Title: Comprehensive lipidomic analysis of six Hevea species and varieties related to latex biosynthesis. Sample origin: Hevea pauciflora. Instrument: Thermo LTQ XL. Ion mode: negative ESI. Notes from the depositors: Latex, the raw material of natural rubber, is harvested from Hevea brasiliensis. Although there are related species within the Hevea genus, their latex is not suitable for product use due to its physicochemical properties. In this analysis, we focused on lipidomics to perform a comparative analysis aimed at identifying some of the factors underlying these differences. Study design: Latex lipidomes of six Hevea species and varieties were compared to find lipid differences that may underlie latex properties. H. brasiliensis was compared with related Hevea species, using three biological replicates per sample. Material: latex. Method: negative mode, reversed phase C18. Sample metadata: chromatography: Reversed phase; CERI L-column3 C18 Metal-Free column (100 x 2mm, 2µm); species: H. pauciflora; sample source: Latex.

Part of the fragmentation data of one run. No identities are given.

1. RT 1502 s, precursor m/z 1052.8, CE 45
- > 60 %: 113.1, 113.4, 140.3, 154.9, 192.2, 204.1, 206.1, 364.1, 501.8, 538.5, 668.5, 694.0, 780.7, 789.7, 904.9

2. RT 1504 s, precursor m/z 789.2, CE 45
- 5–25 %: 118.8, 150.9, 160.7, 162.2, 162.6, 178.6, 191.6, 357.9, 432.2, 474.3, 483.7, 570.1, 628.5
- > 60 %: 789.2

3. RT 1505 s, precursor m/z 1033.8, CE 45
- 5–25 %: 104.5, 109.3, 109.7, 133.8, 204.7, 222.7, 239.9, 247.0, 276.4, 290.9, 635.1, 687.2, 835.7, 1024.3
- 25–60 %: 101.9, 102.9, 120.8, 141.2, 166.8, 199.2, 711.2, 791.7, 844.0
- > 60 %: 1033.8

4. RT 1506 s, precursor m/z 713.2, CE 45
- 5–25 %: 167.2, 169.9, 186.0, 188.9, 250.9, 279.2, 360.6, 579.2, 664.9, 679.2
- 25–60 %: 164.4, 669.2
- > 60 %: 713.2

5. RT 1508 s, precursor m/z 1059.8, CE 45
- 5–25 %: 116.3, 153.6, 156.5, 175.7, 192.7, 253.0, 256.6, 272.7, 429.8, 442.8, 463.6, 613.1, 902.5, 949.9
- > 60 %: 1059.8

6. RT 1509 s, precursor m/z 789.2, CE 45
- 5–25 %: 102.9, 106.2, 108.2, 110.6, 118.7, 127.0, 127.4, 129.0, 138.9, 151.2, 153.5, 155.0, 156.8, 182.5, 195.5, 208.7, 279.7, 403.2, 473.6, 523.1, 529.6, 725.3
- > 60 %: 789.2

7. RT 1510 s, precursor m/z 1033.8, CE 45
- 25–60 %: 119.1, 130.1, 298.4, 983.2
- > 60 %: 119.2, 121.9, 199.0, 199.5, 230.8, 234.6, 239.1, 239.1, 270.7, 310.5, 436.9, 523.0, 569.8, 613.1, 618.3, 905.5, 966.1, 1033.8

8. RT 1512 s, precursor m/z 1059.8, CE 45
- 5–25 %: 107.2, 113.6, 124.8, 126.5, 150.8, 152.2, 160.3, 163.1, 165.7, 176.5, 274.1, 382.9, 569.2, 830.9, 906.1, 961.2
- 25–60 %: 281.3, 283.3, 361.5
- > 60 %: 1059.8

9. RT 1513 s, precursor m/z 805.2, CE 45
- 25–60 %: 117.4, 125.6, 138.5, 146.9, 150.4, 166.3, 178.3, 199.9, 256.3, 289.2, 579.8, 792.3
- > 60 %: 805.2

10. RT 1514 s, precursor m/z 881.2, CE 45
- 25–60 %: 123.0, 144.1, 147.1, 167.1, 172.5, 175.7, 244.2, 256.5, 374.3, 395.1, 456.2, 474.9, 574.4, 640.4, 640.5, 665.1, 760.9, 783.5, 821.2, 857.0
- > 60 %: 881.2

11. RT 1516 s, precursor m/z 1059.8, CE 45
- 5–25 %: 113.7, 127.2, 162.3, 420.8
- 25–60 %: 104.1, 113.0, 125.8, 147.9, 221.3, 271.1, 271.4, 298.7, 346.8, 379.7, 602.4, 668.2, 692.3, 804.1, 896.9, 997.9
- > 60 %: 1059.8

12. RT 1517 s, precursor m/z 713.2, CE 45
- 5–25 %: 102.0, 120.3, 123.0, 145.6, 168.1, 178.8, 195.9, 229.3, 232.6, 240.9, 270.3, 298.3, 403.8, 471.4, 522.7, 706.3
- 25–60 %: 669.2
- > 60 %: 713.2

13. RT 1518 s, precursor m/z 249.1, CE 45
- > 60 %: 114.8, 118.0, 126.6, 142.8, 148.2, 163.1, 165.9, 170.3, 177.9, 231.7, 245.6, 249.1

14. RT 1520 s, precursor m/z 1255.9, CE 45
- 25–60 %: 100.7, 101.4, 123.2, 149.9, 152.6, 162.3, 224.0, 365.1, 437.7, 559.0, 638.4
- > 60 %: 180.8, 283.3, 1129.3

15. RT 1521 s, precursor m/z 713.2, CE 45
- 5–25 %: 100.9, 102.6, 129.3, 131.9, 144.1, 158.5, 158.9, 159.6, 166.8, 188.7, 285.5, 312.6, 337.1, 469.0
- 25–60 %: 669.2
- > 60 %: 713.2

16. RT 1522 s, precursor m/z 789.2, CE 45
- 5–25 %: 171.4, 239.2, 253.6, 286.2, 334.2, 470.9, 575.4, 581.1, 604.3, 680.5, 733.5
- > 60 %: 789.2

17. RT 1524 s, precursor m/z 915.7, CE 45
- > 60 %: 100.5, 135.1, 164.6, 168.1, 179.9, 231.2, 238.6, 256.5, 256.8, 270.1, 341.4, 436.9, 457.5, 478.2, 501.1, 540.1, 660.1, 761.9, 782.1

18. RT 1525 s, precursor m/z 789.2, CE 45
- 5–25 %: 116.8, 125.8, 168.3, 192.2, 196.3, 227.9, 295.1, 317.8, 471.3, 474.5, 521.4, 549.1, 619.7, 763.1
- > 60 %: 789.2

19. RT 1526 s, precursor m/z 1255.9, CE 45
- > 60 %: 103.7, 106.4, 131.8, 180.3, 192.3, 192.6, 197.7, 218.4, 285.4, 285.4, 407.3, 414.3, 440.7, 492.6, 644.5, 826.1, 912.0, 1129.3

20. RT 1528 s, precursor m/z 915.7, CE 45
- > 60 %: 101.1, 104.2, 104.6, 106.8, 109.1, 117.3, 119.8, 124.0, 134.7, 138.0, 141.7, 163.5, 168.1, 302.3, 315.0, 545.3, 640.7, 800.9, 870.5

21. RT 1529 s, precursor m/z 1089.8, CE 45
- > 60 %: 109.3, 111.1, 114.4, 116.1, 120.1, 128.1, 129.7, 140.0, 143.7, 148.2, 158.3, 180.3, 187.6, 204.1, 250.6, 297.7, 396.7, 618.4, 738.7, 913.6, 929.2

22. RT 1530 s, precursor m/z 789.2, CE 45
- 5–25 %: 104.5, 124.7, 145.9, 155.0, 186.7, 188.9, 222.1, 250.8, 305.2, 481.5, 620.0
- > 60 %: 789.2

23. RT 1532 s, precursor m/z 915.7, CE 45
- > 60 %: 118.8, 134.1, 153.7, 185.6, 187.7, 198.3, 216.7, 221.6, 292.6, 372.8, 452.9, 503.3, 733.2

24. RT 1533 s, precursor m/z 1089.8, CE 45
- > 60 %: 106.0, 118.7, 125.4, 129.7, 130.3, 152.4, 161.8, 197.2, 198.2, 202.3, 255.3, 290.1, 366.8, 521.6, 675.5, 685.3, 838.3, 915.2

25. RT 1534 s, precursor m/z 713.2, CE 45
- 5–25 %: 101.6, 101.6, 104.2, 105.4, 121.4, 161.1, 171.6, 205.4, 273.4, 282.7, 287.0, 304.3, 324.1, 338.2, 361.1, 367.6, 475.5, 482.6, 575.8, 632.0
- 25–60 %: 669.2
- > 60 %: 713.2

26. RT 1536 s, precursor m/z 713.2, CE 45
- 5–25 %: 101.3, 104.1, 137.0, 185.4, 201.2, 232.8, 237.9, 275.7, 286.6, 324.9, 345.0, 418.2, 491.6, 615.7
- 25–60 %: 669.2, 670.2
- > 60 %: 713.2

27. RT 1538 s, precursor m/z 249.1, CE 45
- 25–60 %: 125.5, 130.5, 157.4, 171.5, 184.2, 192.1, 210.1, 220.3, 236.0, 242.9
- > 60 %: 249.1

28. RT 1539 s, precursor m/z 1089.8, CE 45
- > 60 %: 113.8, 124.3, 140.1, 150.5, 172.0, 199.2, 255.0, 398.4, 430.9, 628.7

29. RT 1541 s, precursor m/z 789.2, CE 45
- 5–25 %: 101.9, 110.9, 111.2, 112.3, 116.0, 121.5, 135.9, 138.0, 178.6, 185.7, 187.4, 282.6, 297.7, 437.5, 458.6, 547.1
- > 60 %: 789.2

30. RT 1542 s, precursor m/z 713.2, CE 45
- 5–25 %: 120.9, 122.1, 126.0, 127.7, 170.0, 215.1, 258.3, 286.1, 292.3, 297.6, 377.6, 548.8
- 25–60 %: 669.2
- > 60 %: 713.2

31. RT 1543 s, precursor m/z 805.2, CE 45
- 25–60 %: 127.1, 127.7, 143.5, 169.0, 169.7, 266.6, 290.2, 290.9, 295.3, 322.8, 365.0, 429.3, 441.4, 493.6, 540.8, 564.2, 564.3, 566.6, 712.1
- > 60 %: 805.2

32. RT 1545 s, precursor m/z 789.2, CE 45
- 5–25 %: 109.3, 118.8, 153.6, 155.8, 171.7, 179.5, 205.3, 290.7, 313.5, 344.7, 348.7, 479.3
- > 60 %: 789.2

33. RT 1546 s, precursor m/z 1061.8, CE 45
- 25–60 %: 102.3, 107.8, 109.8, 127.2, 127.3, 144.3, 179.2, 185.8, 206.6, 218.7, 231.7, 561.2, 755.4, 777.6, 831.6, 833.2, 837.6, 848.3, 900.3, 938.3
- > 60 %: 1061.8

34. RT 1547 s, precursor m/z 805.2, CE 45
- 25–60 %: 105.4, 107.7, 128.5, 157.7, 165.0, 169.0, 169.7, 188.4, 189.1, 197.7, 225.5, 236.3, 363.0, 374.6, 400.9, 429.3, 674.7, 762.1, 771.8, 798.7
- > 60 %: 805.2

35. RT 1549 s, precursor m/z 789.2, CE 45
- 5–25 %: 100.2, 100.9, 102.3, 110.9, 125.7, 139.9, 148.3, 150.4, 166.4, 206.2, 414.2, 504.4, 522.0, 564.0, 594.6, 627.8, 638.1, 739.0, 770.3
- > 60 %: 789.2

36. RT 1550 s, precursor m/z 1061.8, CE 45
- 25–60 %: 101.2, 105.6, 116.0, 146.5, 180.6, 224.3, 231.2, 231.2, 570.3, 573.3, 656.3, 831.6, 845.6, 866.1
- > 60 %: 1061.8

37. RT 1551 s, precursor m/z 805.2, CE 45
- 25–60 %: 108.0, 111.6, 120.3, 175.7, 216.3, 265.0, 337.2, 358.5, 365.2, 628.0, 701.0
- > 60 %: 429.0, 805.2

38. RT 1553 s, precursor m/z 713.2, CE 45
- 5–25 %: 107.2, 117.9, 123.8, 136.1, 138.5, 164.7, 169.7, 171.5, 206.1, 235.4, 257.0, 348.9, 432.6, 488.7, 593.7
- 25–60 %: 669.2
- > 60 %: 713.2

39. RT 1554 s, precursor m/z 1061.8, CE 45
- > 60 %: 108.1, 115.2, 115.8, 123.5, 150.3, 196.0, 226.8, 242.8, 249.7, 318.7, 332.6, 341.9, 364.9, 435.6, 435.8, 502.4, 688.8, 946.0

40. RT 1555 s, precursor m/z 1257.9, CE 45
- 25–60 %: 101.8, 108.4, 109.8, 121.0, 129.1, 145.2, 148.8, 156.7, 171.7, 191.1, 205.2, 236.9, 301.0, 307.0, 340.4, 391.5, 404.3, 446.0, 478.1, 910.3, 1096.5, 1222.6
- > 60 %: 1129.4

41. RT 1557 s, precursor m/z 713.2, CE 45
- 5–25 %: 104.7, 111.9, 142.5, 145.4, 148.9, 158.8, 175.5, 215.1, 219.2, 242.6, 248.2, 287.6, 521.5, 601.7, 707.0
- 25–60 %: 669.2, 670.2
- > 60 %: 713.2

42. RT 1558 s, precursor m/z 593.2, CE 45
- 5–25 %: 115.3, 150.5, 181.6, 213.6, 231.8, 263.6, 321.1, 427.4, 537.6
- 25–60 %: 142.9, 174.4, 190.1, 242.6, 269.6
- > 60 %: 593.2

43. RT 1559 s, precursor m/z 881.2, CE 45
- 25–60 %: 100.6, 106.5, 131.5, 156.5, 158.9, 159.4, 169.8, 186.0, 186.6, 202.4, 222.8, 249.0, 301.1, 345.5, 382.3, 386.4, 442.5, 520.7, 552.5, 605.3, 652.3, 746.9, 814.4
- > 60 %: 881.2

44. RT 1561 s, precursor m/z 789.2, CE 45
- 5–25 %: 104.5, 128.2, 141.2, 149.9, 180.4, 272.8, 306.2, 321.2, 379.0, 435.6, 504.1, 509.2, 522.2, 523.3, 525.0, 688.2
- > 60 %: 789.2

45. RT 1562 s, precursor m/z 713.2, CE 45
- 5–25 %: 101.2, 104.5, 105.2, 124.6, 127.6, 147.7, 179.4, 186.5, 199.0, 200.0, 212.6, 295.0, 359.9, 594.7
- 25–60 %: 669.2
- > 60 %: 713.2

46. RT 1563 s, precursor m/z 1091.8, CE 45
- > 60 %: 100.6, 100.7, 109.2, 139.0, 147.9, 191.7, 201.6, 240.7, 240.7, 264.9, 279.0, 282.5, 291.5, 292.1, 342.0, 355.5, 390.6, 413.9, 574.7, 627.2, 778.6, 1034.4, 1060.6

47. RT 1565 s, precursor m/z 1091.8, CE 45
- > 60 %: 105.3, 111.8, 119.3, 129.3, 155.6, 177.9, 178.8, 181.8, 184.1, 193.9, 196.0, 230.6, 268.4, 298.2, 377.9, 386.9, 387.0, 402.2, 405.1, 408.2, 443.7, 448.3, 579.3, 604.1, 810.8, 981.2

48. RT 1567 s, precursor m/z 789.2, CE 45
- 5–25 %: 100.4, 101.1, 106.0, 113.3, 120.2, 121.2, 135.4, 167.2, 175.3, 304.7, 319.9, 330.2, 338.0, 339.6, 367.3, 603.7, 638.6, 669.8, 734.5
- > 60 %: 789.2

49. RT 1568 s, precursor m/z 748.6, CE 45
- 5–25 %: 101.7, 106.0, 107.1, 241.9, 448.2, 737.5
- 25–60 %: 117.6, 140.6, 165.8, 166.7, 178.7, 180.5, 212.4, 297.1, 623.8, 693.0
- > 60 %: 748.6

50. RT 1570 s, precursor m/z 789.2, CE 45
- 5–25 %: 106.9, 108.7, 109.5, 112.8, 118.6, 120.2, 124.7, 143.4, 149.7, 159.9, 160.4, 162.4, 179.4, 192.0, 289.1, 328.1, 343.1, 658.3, 739.3
- > 60 %: 789.2

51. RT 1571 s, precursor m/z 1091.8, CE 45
- > 60 %: 134.9, 157.5, 159.1, 191.0, 195.9, 219.0, 503.7, 755.8
